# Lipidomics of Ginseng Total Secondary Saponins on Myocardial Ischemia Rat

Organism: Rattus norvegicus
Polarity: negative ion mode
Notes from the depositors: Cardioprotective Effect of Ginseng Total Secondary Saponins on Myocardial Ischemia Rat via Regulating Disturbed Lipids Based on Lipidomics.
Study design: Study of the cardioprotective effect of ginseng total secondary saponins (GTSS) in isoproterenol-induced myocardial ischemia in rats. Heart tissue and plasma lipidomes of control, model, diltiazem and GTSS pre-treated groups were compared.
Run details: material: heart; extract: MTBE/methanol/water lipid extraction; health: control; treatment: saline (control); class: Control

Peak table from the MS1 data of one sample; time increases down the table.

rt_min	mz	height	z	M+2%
10.46	527.321	6.4e3	-	-
10.46	866.602	5.1e3	-	-
10.46	838.594	4.5e3	-	-
10.46	526.324	3.9e3	-	-
10.46	610.409	3.7e3	-	-
10.46	451.343	2.5e3	-	-
10.46	724.492	1.4e3	-	-
10.48	456.301	8.2e3	-	-
10.48	996.669	7.6e3	-	-
10.48	536.342	5.2e3	-	-
10.48	580.362	2.5e3	-	-
10.50	1042.676	5.2e3	-	-
10.52	1008.597	4.8e3	-	-
10.52	774.397	3.2e3	-	-
10.54	922.494	2.7e3	-	-
10.57	670.387	4.8e3	-	-
10.57	749.609	2.9e3	-	-
10.59	980.675	1.1e4	1	-
10.59	744.739	7.2e3	3	-
10.59	744.833	7.1e3	3	-
10.59	745.033	5.8e3	2	-
10.59	743.937	5.4e3	-	-
10.59	745.007	5.2e3	-	-
10.59	743.923	4.8e3	-	-
10.59	921.492	4.7e3	-	-
10.59	744.016	4.6e3	-	-
10.59	743.417	4.2e3	3	-
10.59	744.003	4.1e3	-	-
10.59	716.391	3.9e3	-	-
10.59	745.699	3.5e3	-	-
10.59	743.880	3.2e3	-	-
10.59	743.667	3.2e3	3	-
10.59	743.798	3.1e3	3	-
10.59	745.767	3.0e3	-	-
10.59	743.644	2.5e3	3	-
10.59	745.755	2.5e3	-	-
10.59	743.611	2.5e3	3	-
10.60	745.308	1.2e4	1	-
10.60	744.632	1.1e4	2	-
10.60	744.652	1.1e4	2	-
